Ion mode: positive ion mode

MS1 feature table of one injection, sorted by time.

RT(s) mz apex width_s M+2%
6 145.930 3.1e1 6 -
9 163.095 1.3e1 5 -
12 135.945 1.9e1 6 -
13 143.959 2.4e1 12 -
15 117.939 2.7e1 5 -
18 128.950 4.0e1 11 -
22 117.936 3.0e1 11 -
24 143.961 2.1e1 7 -
25 158.964 7.3e1 12 -
30 118.942 1.4e1 10 -
31 135.943 1.4e1 6 -
33 158.962 7.5e1 13 -
33 163.097 1.4e1 9 -
34 112.957 1.5e1 6 -
38 135.945 1.8e1 6 -
39 143.960 2.1e1 10 -
39 118.945 1.7e1 5 -
40 130.965 4.2e1 8 -
41 146.166 5.0e1 5 -
42 270.949 6.4e1 4 -
42 525.904 5.7e1 3 -
42 412.925 5.6e1 4 -
42 100.025 5.4e1 4 -
42 296.944 5.3e1 4 -
42 612.878 4.4e1 4 -
42 132.998 3.7e1 5 -
42 149.956 2.9e1 3 -
42 583.892 2.2e1 3 -
43 555.855 7.1e1 4 -
43 256.945 7.0e1 4 -
43 528.883 5.5e1 3 -
43 526.904 5.3e1 4 -
43 529.867 4.9e1 4 -
43 105.006 3.5e1 3 -
43 452.901 3.5e1 2 -
43 297.945 3.2e1 3 -
43 115.987 3.2e1 4 -
43 900.777 2.2e1 3 -
43 728.852 2.1e1 3 -
43 668.766 1.8e1 4 -
43 815.797 1.8e1 3 -
43 385.909 7.5e1 3 -
43 285.898 7.0e1 2 -
43 416.862 6.8e1 3 -
43 557.855 6.2e1 3 -
43 301.901 5.7e1 2 -
43 556.861 5.0e1 3 -
43 443.878 4.3e1 3 -
43 130.020 3.6e1 4 -
43 298.941 3.6e1 3 -
43 123.042 3.5e1 4 -
43 329.897 3.1e1 3 -
43 367.880 3.0e1 4 -
43 265.931 2.8e1 3 -
43 233.926 2.7e1 4 -
43 727.836 2.3e1 3 -
43 302.897 2.0e1 4 -
43 897.799 1.3e1 2 -
44 117.946 7.0e1 5 -
44 327.895 5.8e1 5 -
44 110.265 4.5e1 4 -
44 483.851 4.3e1 3 -
44 116.987 3.9e1 3 -
44 817.756 2.0e1 2 -
44 330.856 5.4e1 3 -
44 152.039 3.1e1 5 -
44 151.954 1.8e1 4 -
47 804.580 7.5e1 2 -
47 1167.437 3.9e1 2 -
48 376.808 6.3e1 3 -
48 1058.438 5.3e1 3 -
48 1091.456 4.8e1 2 -
48 210.884 6.5e1 3 -
50 304.153 3.8e1 3 -
50 116.038 2.7e1 4 -
51 336.942 3.6e1 5 -
51 120.066 5.5e1 3 -
51 131.055 5.1e1 3 -
51 150.065 1.5e1 2 -
52 149.063 6.3e1 5 -
52 177.066 3.9e1 6 -
53 118.087 4.6e1 3 -
56 491.181 5.9e1 4 -
56 1227.374 4.6e1 3 -
56 189.040 4.2e1 6 -
56 1751.556 3.4e1 3 -
56 1190.438 2.9e1 2 -
56 217.128 6.9e1 2 -
56 336.063 6.0e1 2 -
56 712.200 5.9e1 2 -
56 541.138 5.1e1 4 -
56 432.181 4.7e1 3 -
56 112.052 4.7e1 3 -
56 115.039 4.1e1 4 -
56 561.219 2.5e1 2 -
57 381.550 7.5e1 3 -
57 219.100 7.1e1 2 -
57 396.039 6.9e1 8 -
57 366.110 5.7e1 6 -
57 364.066 5.7e1 2 -
